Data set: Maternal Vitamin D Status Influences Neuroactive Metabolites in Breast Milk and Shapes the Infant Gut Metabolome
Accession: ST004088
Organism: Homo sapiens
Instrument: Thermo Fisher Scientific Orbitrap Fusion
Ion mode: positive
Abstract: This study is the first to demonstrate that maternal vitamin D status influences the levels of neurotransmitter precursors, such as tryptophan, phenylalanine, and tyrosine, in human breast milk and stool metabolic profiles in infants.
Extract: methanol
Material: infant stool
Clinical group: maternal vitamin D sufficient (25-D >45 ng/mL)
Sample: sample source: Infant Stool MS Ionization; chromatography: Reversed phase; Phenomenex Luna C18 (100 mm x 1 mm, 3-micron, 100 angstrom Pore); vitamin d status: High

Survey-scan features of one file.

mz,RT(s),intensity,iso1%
139.1117,1491,2.7e4,-
399.2231,1492,3.1e4,-
283.2827,1492,1.6e4,-
185.1900,1492,1.6e4,-
283.2534,1493,8.1e4,-
400.2151,1493,6.0e4,26
211.1406,1493,2.3e4,-
221.1167,1493,1.9e4,-
434.3006,1493,1.5e4,-
129.0546,1497,1.0e5,-
375.2502,1497,5.6e4,25
370.2951,1497,4.9e4,-
419.2764,1497,2.0e4,31
331.2243,1497,4.0e4,-
283.2736,1498,3.7e4,-
324.2896,1498,3.6e4,-
371.3338,1499,3.4e4,-
147.0652,1500,8.3e4,-
227.1278,1500,2.7e4,-
568.4926,1500,1.7e4,-
183.1016,1501,3.6e4,-
326.2689,1501,1.6e4,-
371.3006,1502,6.0e4,24
129.0546,1503,1.1e5,-
124.0869,1503,1.3e5,-
165.9829,1503,2.0e4,-
112.0180,1505,1.3e5,-
327.2713,1506,3.1e4,-
255.1479,1506,2.8e4,-
417.3767,1506,1.6e4,-
129.0546,1507,1.1e5,-
371.3289,1509,6.6e4,-
371.3003,1512,5.3e4,-
371.3400,1512,2.1e4,-
323.2580,1513,3.7e4,-
590.5974,1513,2.1e4,-
367.3361,1513,1.9e4,-
112.0181,1515,1.2e5,-
385.3462,1515,4.5e4,29
221.1166,1515,2.6e4,-
184.0015,1515,2.5e4,-
124.0869,1517,1.2e5,-
136.0216,1517,1.3e5,-
124.0869,1519,1.3e5,-
468.3444,1519,6.5e4,27
564.5342,1519,3.1e4,35
434.3009,1519,2.6e4,-
371.3006,1520,6.6e4,23
510.3912,1523,9.5e4,29
147.0652,1523,7.9e4,-
129.0546,1523,1.1e5,-
144.9821,1524,1.1e5,-
371.3006,1524,5.2e4,-
136.0216,1525,1.3e5,-
644.5891,1525,3.4e4,-
394.3007,1525,1.1e5,-
165.9829,1525,1.9e4,-
644.4931,1526,3.0e4,-
286.9062,1528,1.5e4,-
299.2580,1529,1.2e5,22
371.3006,1529,6.1e4,-
371.3007,1530,5.6e4,-
207.0175,1530,5.1e4,-
174.9568,1531,2.0e4,-
284.9108,1531,3.4e4,-
136.0216,1532,1.3e5,-
583.4405,1532,1.8e4,-
165.9829,1532,1.8e4,-
111.5220,1533,3.1e4,-
112.0180,1534,1.2e5,-
600.4671,1534,4.5e4,-
344.2795,1534,1.8e4,-
605.4230,1534,1.7e4,49
144.9821,1534,1.1e5,-
341.2663,1534,1.8e4,-
141.9833,1535,8.8e4,-
129.0546,1535,1.0e5,-
112.0182,1536,1.1e5,-
209.0130,1536,2.2e4,-
165.9829,1537,1.8e4,-
144.9821,1538,1.2e5,-
129.0546,1538,9.8e4,-
640.5861,1538,1.9e4,61
556.4411,1539,6.5e4,36
561.3965,1539,2.7e4,34
539.4147,1539,2.3e4,40
167.9864,1539,1.9e4,-
612.5186,1539,1.5e4,-
411.7969,1539,1.9e4,-
144.9823,1541,1.1e5,-
165.9910,1542,4.5e4,-
136.0217,1543,1.2e5,-
512.4151,1544,6.9e4,29
371.3007,1544,6.1e4,-
517.3705,1544,3.1e4,38
144.9821,1544,1.2e5,-
495.3886,1546,2.8e4,32
371.3008,1546,6.3e4,25
431.3516,1546,3.2e4,32
141.9833,1547,8.5e4,-
129.0546,1547,9.7e4,-
147.0652,1547,7.6e4,-
468.3890,1547,6.2e4,-
473.3444,1547,4.6e4,26
512.5032,1549,2.4e4,-
451.3626,1549,3.6e4,27
340.2846,1549,3.6e4,24
112.0180,1550,1.1e5,-
403.2324,1550,4.6e4,27
469.3925,1550,1.8e4,-
144.9821,1550,1.2e5,-
425.2143,1551,4.8e4,-
293.2475,1551,4.6e4,24
228.2322,1551,1.7e4,-
430.3218,1552,1.7e4,-
424.3630,1553,5.5e4,32
407.3365,1553,4.4e4,26
429.3183,1554,7.2e4,-
363.3106,1555,6.1e4,25
385.2925,1555,6.0e4,21
336.3260,1555,1.6e4,-
572.1976,1555,1.9e4,-
380.3367,1556,4.6e4,-
371.3363,1556,2.5e4,-
112.0180,1558,1.1e5,-
434.3010,1558,2.7e4,-
147.0652,1559,7.7e4,-
129.0546,1559,9.7e4,-
341.2663,1559,7.1e4,-
319.2842,1559,5.8e4,20
280.2634,1559,1.8e4,-
297.2401,1559,1.5e4,-
275.2580,1560,3.3e4,-
112.0181,1561,1.0e5,-
141.9833,1561,8.8e4,-
473.2563,1561,1.3e5,-
570.2021,1561,3.8e4,35
336.3108,1561,2.9e4,-
376.2923,1562,1.7e4,-
532.4354,1565,3.6e4,39
386.3086,1565,3.6e4,-
297.2788,1565,2.5e4,-
358.2822,1568,9.8e4,-
375.2890,1568,6.1e4,-
379.7393,1568,1.6e4,-
112.0180,1568,1.1e5,-
301.2930,1569,5.0e4,-
371.3034,1569,3.1e4,36
112.0180,1570,1.2e5,-
146.9803,1570,6.6e4,-
474.2597,1572,3.8e4,-
596.5239,1572,2.2e4,41
147.0652,1573,6.8e4,-
129.0546,1574,8.4e4,-
112.0180,1574,1.2e5,-
141.9833,1576,8.2e4,-
434.3011,1576,2.6e4,-
147.0651,1577,6.1e4,-
112.0180,1578,1.0e5,-
129.0547,1581,8.9e4,-
147.0652,1582,6.5e4,-
403.2477,1582,1.5e4,37
112.0180,1583,1.1e5,-
146.9803,1583,7.1e4,-
522.5967,1583,4.1e4,31
371.3009,1585,3.8e4,26
379.2382,1585,2.7e4,-
112.0180,1585,1.1e5,-
279.1402,1588,1.6e4,-
314.2689,1590,1.9e4,-
309.2424,1591,3.9e4,23
331.2243,1591,1.5e4,-
112.0180,1592,1.1e5,-
149.9308,1594,5.3e4,-
147.0652,1595,6.2e4,-
146.9803,1596,7.7e4,-
352.3210,1596,2.2e4,-
371.3290,1597,6.2e4,-
141.9833,1598,8.2e4,-
335.1515,1598,2.5e4,22
112.0180,1603,1.2e5,-
146.9803,1603,7.5e4,-
149.9308,1604,5.8e4,-
526.4309,1604,1.7e4,-
326.3053,1608,1.1e5,-
129.0547,1608,7.2e4,-
327.3087,1610,2.5e4,-
112.0180,1610,1.0e5,-
482.4047,1611,1.8e4,31
438.3785,1611,2.0e4,-
371.3285,1613,6.1e4,-
614.4827,1616,3.1e4,31
619.4382,1616,1.9e4,45
147.0652,1616,5.3e4,-
434.3011,1616,3.6e4,-
355.2820,1616,3.4e4,20
399.3080,1616,3.1e4,21
394.3526,1616,2.4e4,-
147.0652,1618,5.2e4,-
367.1892,1618,4.1e4,22
129.0546,1620,6.5e4,-
112.0181,1621,8.8e4,-
570.4569,1622,4.1e4,37
575.4123,1622,2.7e4,43
146.9803,1623,7.9e4,-
147.0652,1623,5.0e4,-
327.2318,1623,1.5e4,-
162.0761,1623,7.9e4,-
371.3278,1624,4.6e4,-
553.4305,1624,2.1e4,-
331.2091,1624,1.6e4,-
271.6348,1625,1.5e4,30
112.0180,1625,9.5e4,-
550.6280,1625,7.9e4,-
526.4309,1625,4.4e4,-
531.3863,1625,3.1e4,31
129.0546,1628,5.7e4,-
547.4387,1629,4.8e4,42
379.2383,1629,2.6e4,-
527.4344,1629,1.6e4,-
112.0180,1630,1.0e5,-
217.1046,1630,6.9e4,-
482.4048,1630,3.7e4,29
551.6314,1630,3.3e4,-
475.3994,1630,3.1e4,-
487.3602,1630,3.1e4,28
339.3451,1630,2.9e4,-
465.3783,1630,2.8e4,28
509.4043,1630,2.2e4,36
311.1641,1630,1.7e4,-
427.2454,1630,1.6e4,-
146.9803,1631,8.3e4,-
141.9833,1631,7.4e4,-
371.3290,1631,4.4e4,-
411.7971,1631,1.7e4,58
379.7395,1631,1.5e4,-
256.2635,1633,1.2e5,18
147.9311,1633,6.0e4,-
173.0784,1634,2.9e4,-
371.3289,1638,4.5e4,-
443.3340,1638,4.0e4,29
563.2647,1638,3.9e4,43
385.1671,1638,2.7e4,24
438.3787,1638,2.6e4,-
421.3522,1638,2.6e4,-
371.3327,1638,2.0e4,-
112.0180,1638,9.7e4,-
282.1363,1638,3.4e4,54
147.9311,1639,6.4e4,-
112.0180,1640,1.1e5,-
394.3526,1641,2.3e4,-
141.9833,1642,7.3e4,-
355.2820,1642,4.0e4,23
377.3259,1642,3.8e4,30
333.2999,1642,3.3e4,-
552.4019,1642,1.9e4,-
434.3012,1642,4.4e4,-
399.3080,1642,3.9e4,22
350.3265,1643,2.2e4,-
625.5576,1646,1.9e4,-
214.6189,1646,1.5e4,-
190.9573,1647,6.8e4,-
147.9311,1648,6.0e4,-
360.2420,1648,1.6e4,72
166.0975,1648,1.8e4,-
331.2843,1649,4.6e4,21
359.2443,1649,4.2e4,41
235.1322,1649,1.1e5,32
236.1300,1650,4.5e4,-
112.0180,1652,8.0e4,-
141.9833,1653,6.1e4,-
146.9803,1654,9.0e4,-
100.5100,1654,3.4e4,-
434.3011,1654,3.6e4,-
121.9662,1654,3.2e4,-
112.0180,1656,8.9e4,-
114.0914,1659,3.5e4,-
540.5346,1660,1.0e5,38
547.4388,1660,7.0e4,32
604.4855,1660,4.7e4,-
434.3013,1660,4.7e4,-
361.1672,1660,3.0e4,-
639.5554,1660,2.5e4,-
475.4144,1660,2.0e4,-
371.3206,1660,3.2e4,-
414.3213,1662,2.5e4,-
199.1805,1664,1.8e4,-
371.2969,1664,1.6e4,-
565.5662,1665,1.7e4,-
147.0652,1665,3.5e4,-
641.5708,1667,2.5e4,-
146.9803,1668,8.4e4,-
100.5100,1668,3.3e4,-
146.9803,1669,9.0e4,-
637.3045,1670,4.8e4,46
359.2443,1670,1.8e4,-
235.6339,1670,1.8e4,-
236.1299,1671,2.7e4,-
371.2986,1671,1.7e4,-
112.0180,1673,6.5e4,-
235.1323,1673,7.0e4,-
371.3003,1674,1.5e4,-
112.0180,1675,6.6e4,-
161.9872,1676,1.7e4,-
371.3004,1677,1.7e4,-
643.5867,1677,8.7e4,42
547.4389,1677,8.0e4,37
337.1672,1677,3.9e4,-
313.2737,1677,3.8e4,23
339.2893,1677,3.8e4,28
566.5502,1677,3.1e4,49
435.2951,1677,3.0e4,21
331.2843,1677,1.9e4,27
591.4977,1677,1.7e4,-
532.4102,1677,1.7e4,-
605.4258,1677,1.6e4,-
625.5579,1677,1.6e4,23
529.4281,1677,1.5e4,-
146.9803,1678,8.7e4,-
190.9573,1681,7.3e4,-
371.3005,1681,2.0e4,-
146.9803,1682,8.7e4,-
475.4144,1682,8.1e4,30
434.3013,1682,7.9e4,-
149.9308,1682,6.4e4,-
531.4767,1682,3.8e4,31
416.3734,1682,2.8e4,-
591.4977,1682,2.0e4,-
642.5738,1682,1.9e4,-
641.4776,1682,1.6e4,-
339.1626,1682,1.6e4,-
188.9577,1683,7.5e4,-
147.9311,1684,6.9e4,-
573.4545,1685,1.6e4,-
139.9879,1686,1.2e5,-
603.4921,1686,9.2e4,-
604.4857,1686,6.2e4,-
141.9833,1686,4.7e4,5
531.4076,1686,4.1e4,-
121.9662,1686,3.1e4,-
129.0546,1686,3.1e4,-
639.5554,1686,2.6e4,-
641.5711,1686,2.1e4,58
371.3008,1686,2.0e4,-
548.5036,1686,1.9e4,34
476.4178,1686,1.8e4,19
617.4803,1686,1.7e4,45
565.5663,1686,1.6e4,36
563.4666,1686,1.5e4,-
112.0180,1687,6.4e4,-
139.9879,1691,1.1e5,-
146.9803,1691,8.7e4,-
149.9308,1691,5.4e4,-
147.0652,1691,2.9e4,-
457.3499,1691,2.2e4,34
354.3367,1691,1.9e4,-
130.1591,1691,1.8e4,-
591.4979,1691,1.8e4,-
435.3679,1691,1.6e4,-
174.0761,1691,1.5e4,-
139.9879,1694,1.2e5,-
146.9803,1694,9.1e4,-
129.0546,1694,2.7e4,-
408.3683,1694,1.6e4,-
381.3151,1695,5.9e4,30
611.4720,1695,5.5e4,33
265.2526,1695,4.2e4,-
391.3418,1695,2.6e4,-
413.3237,1695,2.4e4,-
315.2894,1695,2.2e4,-
629.5705,1695,1.8e4,37
628.4987,1696,5.6e4,36
121.9662,1696,3.0e4,-
129.0547,1696,2.9e4,-
591.4978,1696,1.5e4,-
633.4539,1697,5.8e4,37
639.5554,1697,2.2e4,-
391.2033,1697,1.6e4,30
573.4544,1697,1.6e4,-
111.5220,1699,1.5e4,-
584.4727,1699,7.2e4,30
567.4462,1699,6.4e4,-
589.4280,1699,5.8e4,39
146.9803,1701,9.4e4,-
147.0652,1701,2.5e4,-
116.0706,1701,1.9e4,-
540.4468,1701,5.6e4,-
568.4496,1701,2.1e4,31
129.0546,1704,2.2e4,-
112.0180,1705,6.0e4,-
139.9879,1706,1.0e5,-
545.4021,1706,5.9e4,-
111.0205,1708,7.6e4,-
523.4202,1708,5.8e4,-
129.0546,1708,1.9e4,-
541.4501,1708,1.9e4,-
546.4056,1709,2.1e4,-
139.9879,1710,1.1e5,-
501.3759,1710,8.9e4,35
479.3941,1710,8.1e4,31
